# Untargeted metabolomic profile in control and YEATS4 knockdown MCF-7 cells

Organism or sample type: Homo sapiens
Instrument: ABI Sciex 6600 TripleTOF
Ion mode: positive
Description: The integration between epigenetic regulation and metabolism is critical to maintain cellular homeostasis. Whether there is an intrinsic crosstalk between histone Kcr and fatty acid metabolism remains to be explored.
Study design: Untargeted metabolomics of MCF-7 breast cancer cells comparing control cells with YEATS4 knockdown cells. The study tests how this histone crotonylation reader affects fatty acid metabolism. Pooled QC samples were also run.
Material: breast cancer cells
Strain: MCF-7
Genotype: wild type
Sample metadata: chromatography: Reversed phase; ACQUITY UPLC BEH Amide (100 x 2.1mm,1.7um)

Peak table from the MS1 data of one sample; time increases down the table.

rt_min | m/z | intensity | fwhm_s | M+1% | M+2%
0.34 | 668.103 | 2.4e3 | 2 | 49 | -
0.36 | 473.976 | 7.4e3 | 2 | - | -
0.36 | 696.956 | 1.8e3 | 2 | - | -
0.39 | 647.486 | 1.8e3 | 3 | - | -
0.40 | 365.370 | 4.3e3 | 3 | 35 | -
0.40 | 217.135 | 2.9e3 | 7 | - | -
0.40 | 611.269 | 2.5e3 | 7 | - | -
0.40 | 538.236 | 2.3e3 | 7 | 39 | -
0.41 | 319.327 | 1.1e4 | 2 | - | -
0.41 | 336.356 | 1.1e4 | 2 | - | -
0.41 | 633.398 | 5.8e3 | 2 | - | -
0.41 | 347.363 | 4.6e3 | 2 | - | -
0.41 | 495.345 | 4.2e3 | 3 | 31 | -
0.41 | 606.383 | 2.8e3 | 3 | - | -
0.41 | 416.322 | 2.8e3 | 2 | - | -
0.41 | 114.105 | 1.4e3 | 6 | - | -
0.42 | 497.362 | 5.9e3 | 2 | - | -
0.42 | 408.422 | 5.5e3 | 4 | - | -
0.42 | 622.436 | 2.4e3 | 2 | - | -
0.42 | 110.073 | 1.4e3 | 4 | - | -
0.43 | 380.387 | 1.1e4 | 3 | - | -
0.43 | 363.359 | 6.9e3 | 4 | - | -
0.43 | 460.355 | 6.5e3 | 3 | - | -
0.43 | 88.086 | 2.0e3 | 7 | - | -
0.43 | 84.054 | 1.9e3 | 7 | - | -
0.43 | 225.215 | 1.9e3 | 3 | - | -
0.44 | 369.129 | 1.4e4 | 2 | 18 | -
0.44 | 367.385 | 9.9e3 | 3 | 32 | -
0.44 | 335.233 | 4.8e3 | 3 | - | -
0.44 | 452.455 | 3.9e3 | 2 | - | -
0.44 | 310.242 | 2.9e3 | 6 | 22 | -
0.44 | 474.021 | 2.7e3 | 6 | - | -
0.44 | 208.196 | 2.1e3 | 7 | - | -
0.44 | 684.296 | 1.9e3 | 7 | 64 | -
0.44 | 612.265 | 1.9e3 | 7 | 40 | -
0.44 | 327.052 | 1.7e3 | 6 | 12 | 96
0.46 | 536.238 | 6.4e3 | 7 | 50 | -
0.46 | 496.487 | 4.9e3 | 3 | - | -
0.46 | 100.088 | 3.4e3 | 7 | - | -
0.46 | 130.080 | 2.8e3 | 7 | - | -
0.46 | 371.365 | 2.0e3 | 7 | 29 | -
0.46 | 119.049 | 1.5e3 | 7 | - | -
0.46 | 169.155 | 1.3e3 | 6 | - | -
0.46 | 241.034 | 1.3e3 | 6 | - | -
0.46 | 111.068 | 1.3e3 | 7 | - | -
0.47 | 468.452 | 1.1e4 | 3 | - | -
0.48 | 607.473 | 5.8e3 | 2 | - | -
0.48 | 249.012 | 5.5e3 | 4 | 9 | -
0.48 | 647.546 | 3.2e3 | 3 | 46 | -
0.49 | 461.425 | 1.4e4 | 2 | - | -
0.54 | 465.325 | 1.4e4 | 2 | - | -
0.54 | 447.278 | 1.3e4 | 2 | - | -
0.54 | 226.189 | 9.4e3 | 3 | - | -
0.54 | 662.555 | 4.6e3 | 2 | - | -
0.54 | 493.360 | 4.4e3 | 3 | - | -
0.54 | 476.340 | 4.1e3 | 3 | - | -
0.54 | 330.314 | 2.0e3 | 5 | - | -
0.55 | 263.246 | 1.3e4 | 5 | 16 | -
0.55 | 284.306 | 8.9e3 | 4 | - | -
0.55 | 417.354 | 6.9e3 | 4 | 35 | -
0.55 | 354.351 | 5.8e3 | 3 | - | -
0.55 | 281.276 | 5.4e3 | 3 | - | -
0.55 | 195.128 | 3.1e3 | 4 | - | -
0.55 | 133.105 | 3.0e3 | 3 | - | -
0.55 | 155.110 | 2.7e3 | 3 | - | -
0.55 | 307.204 | 2.0e3 | 3 | - | -
0.55 | 142.126 | 2.0e3 | 3 | - | -
0.55 | 381.331 | 2.0e3 | 6 | - | -
0.55 | 198.192 | 1.6e3 | 3 | - | -
0.56 | 463.344 | 9.1e3 | 4 | 44 | -
0.56 | 352.335 | 6.7e3 | 3 | - | -
0.56 | 445.384 | 4.4e3 | 3 | - | -
0.56 | 299.288 | 4.3e3 | 3 | - | -
0.56 | 443.404 | 3.2e3 | 6 | - | -
0.56 | 100.938 | 2.8e3 | 10 | - | -
0.56 | 173.088 | 2.7e3 | 5 | - | -
0.56 | 350.319 | 2.4e3 | 7 | - | -
0.56 | 475.158 | 2.3e3 | 3 | - | -
0.56 | 457.383 | 2.0e3 | 5 | - | -
0.56 | 149.136 | 1.6e3 | 9 | - | -
0.56 | 342.195 | 1.6e3 | 3 | - | -
0.56 | 239.157 | 1.6e3 | 4 | - | -
0.57 | 296.269 | 1.4e4 | 3 | - | -
0.57 | 424.379 | 1.1e4 | 3 | - | -
0.57 | 319.311 | 6.3e3 | 3 | - | -
0.57 | 217.115 | 4.7e3 | 5 | - | -
0.57 | 324.301 | 3.8e3 | 3 | - | -
0.57 | 685.231 | 2.0e3 | 6 | - | -
0.57 | 686.228 | 1.6e3 | 15 | - | -
0.58 | 326.317 | 1.4e4 | 3 | - | -
0.58 | 295.129 | 9.7e3 | 3 | - | -
0.58 | 175.155 | 6.4e3 | 5 | - | -
0.58 | 610.208 | 5.5e3 | 14 | - | -
0.58 | 292.214 | 5.0e3 | 4 | - | -
0.58 | 442.390 | 3.5e3 | 4 | - | -
0.58 | 648.537 | 2.3e3 | 4 | - | -
0.59 | 211.177 | 1.4e4 | 3 | - | -
0.59 | 121.068 | 1.3e4 | 3 | - | -
0.59 | 193.166 | 9.9e3 | 3 | - | -
0.59 | 522.256 | 8.5e3 | 3 | 45 | -
0.59 | 905.512 | 7.5e3 | 3 | 74 | 32
0.59 | 175.152 | 5.8e3 | 4 | - | -
0.59 | 409.182 | 5.7e3 | 3 | - | -
0.59 | 103.056 | 4.1e3 | 3 | - | -
0.59 | 486.364 | 4.0e3 | 3 | - | -
0.59 | 129.059 | 2.5e3 | 3 | - | -
0.59 | 91.056 | 1.6e3 | 4 | - | -
0.60 | 298.146 | 8.8e3 | 3 | - | -
0.60 | 384.787 | 7.2e3 | 2 | - | -
0.60 | 695.531 | 7.1e3 | 3 | 48 | -
0.60 | 940.577 | 7.0e3 | 3 | - | -
0.60 | 865.539 | 4.6e3 | 6 | - | -
0.60 | 861.583 | 4.3e3 | 3 | - | -
0.60 | 938.558 | 3.8e3 | 3 | 69 | -
0.60 | 923.567 | 3.2e3 | 3 | - | -
0.60 | 1002.614 | 2.5e3 | 3 | 60 | -
0.60 | 214.187 | 2.4e3 | 3 | - | -
0.60 | 237.205 | 1.3e3 | 3 | - | -
0.62 | 526.452 | 1.4e4 | 2 | - | -
0.62 | 415.339 | 1.2e4 | 4 | - | -
0.62 | 540.468 | 1.1e4 | 3 | - | -
0.62 | 862.598 | 8.1e3 | 3 | 50 | -
0.62 | 827.560 | 3.7e3 | 4 | 38 | -
0.62 | 372.360 | 3.2e3 | 3 | - | -
0.62 | 853.572 | 3.2e3 | 4 | 40 | -
0.62 | 858.563 | 3.1e3 | 2 | - | -
0.62 | 384.111 | 2.8e3 | 5 | - | -
0.62 | 897.604 | 2.6e3 | 3 | - | -
0.62 | 942.583 | 2.5e3 | 4 | 91 | -
0.62 | 914.629 | 2.4e3 | 3 | - | -
0.62 | 902.593 | 2.4e3 | 5 | - | -
0.62 | 900.575 | 2.2e3 | 3 | - | -
0.62 | 829.575 | 1.8e3 | 4 | - | -
0.62 | 919.585 | 1.6e3 | 3 | - | -
0.62 | 440.296 | 1.5e3 | 3 | - | -
0.63 | 649.546 | 7.9e3 | 5 | - | -
0.63 | 122.099 | 6.9e3 | 3 | - | -
0.63 | 876.574 | 5.7e3 | 3 | 45 | -
0.63 | 841.536 | 4.8e3 | 4 | 65 | -
0.63 | 894.583 | 4.8e3 | 3 | 60 | -
0.63 | 956.626 | 4.0e3 | 2 | - | -
0.63 | 847.583 | 3.4e3 | 3 | - | -
0.63 | 684.230 | 3.4e3 | 14 | - | -
0.63 | 293.238 | 1.4e3 | 4 | - | -
0.64 | 819.550 | 1.3e4 | 3 | 60 | -
0.64 | 812.577 | 1.2e4 | 3 | 41 | -
0.64 | 836.579 | 9.7e3 | 3 | 43 | -
0.64 | 831.532 | 9.4e3 | 5 | 49 | 28
0.64 | 878.591 | 8.6e3 | 3 | 60 | 31
0.64 | 815.520 | 8.5e3 | 3 | 52 | -
0.64 | 584.495 | 8.4e3 | 3 | - | -
0.64 | 592.453 | 6.0e3 | 3 | - | -
0.64 | 801.538 | 5.5e3 | 3 | 61 | -
0.64 | 814.588 | 4.4e3 | 2 | - | -
0.64 | 327.301 | 4.3e3 | 4 | - | -
0.64 | 866.550 | 4.2e3 | 6 | - | -
0.64 | 825.545 | 3.5e3 | 3 | 48 | -
0.64 | 351.304 | 3.2e3 | 3 | - | -
0.64 | 807.547 | 3.0e3 | 2 | - | -
0.64 | 309.253 | 2.8e3 | 6 | - | -
0.64 | 294.256 | 2.5e3 | 3 | - | -
0.64 | 834.557 | 2.5e3 | 3 | - | -
0.64 | 349.287 | 1.7e3 | 5 | - | -
0.64 | 483.270 | 1.6e3 | 4 | - | -
0.65 | 795.548 | 1.3e4 | 3 | 43 | -
0.65 | 785.544 | 1.1e4 | 4 | 52 | 22
0.65 | 775.525 | 1.1e4 | 3 | 60 | -
0.65 | 777.535 | 6.4e3 | 3 | 46 | -
0.65 | 817.534 | 6.1e3 | 3 | 54 | -
0.65 | 797.564 | 5.9e3 | 4 | 48 | -
0.65 | 251.194 | 5.4e3 | 4 | - | -
0.65 | 155.111 | 5.3e3 | 4 | - | -
0.65 | 109.104 | 4.1e3 | 3 | - | -
0.65 | 767.519 | 3.9e3 | 4 | 55 | -
0.65 | 367.336 | 3.2e3 | 4 | - | -
0.65 | 779.554 | 2.7e3 | 3 | - | -
0.65 | 784.541 | 2.2e3 | 4 | - | -
0.65 | 783.532 | 2.1e3 | 3 | - | -
0.65 | 475.302 | 2.0e3 | 3 | - | -
0.65 | 244.236 | 1.9e3 | 4 | - | -
0.65 | 791.518 | 1.6e3 | 7 | - | -
0.66 | 160.081 | 1.0e4 | 2 | - | -
0.66 | 614.508 | 8.4e3 | 2 | - | -
0.66 | 628.527 | 6.3e3 | 3 | - | -
0.66 | 173.077 | 6.1e3 | 3 | - | -
0.66 | 283.237 | 6.0e3 | 3 | - | -
0.66 | 769.533 | 5.9e3 | 3 | 45 | -
0.66 | 747.549 | 5.8e3 | 3 | 50 | -
0.66 | 430.312 | 4.0e3 | 2 | - | -
0.66 | 757.512 | 3.8e3 | 3 | - | -
0.66 | 575.523 | 2.9e3 | 4 | - | -
0.66 | 773.566 | 2.6e3 | 4 | 57 | -
0.66 | 759.528 | 2.0e3 | 3 | - | -
0.66 | 753.538 | 1.3e3 | 3 | - | -
0.67 | 485.377 | 1.1e4 | 3 | 37 | -
0.67 | 243.191 | 9.0e3 | 3 | - | -
0.67 | 274.285 | 8.2e3 | 2 | - | -
0.67 | 107.052 | 6.4e3 | 3 | - | -
0.67 | 711.526 | 3.0e3 | 3 | 57 | -
0.67 | 739.558 | 2.6e3 | 5 | - | -
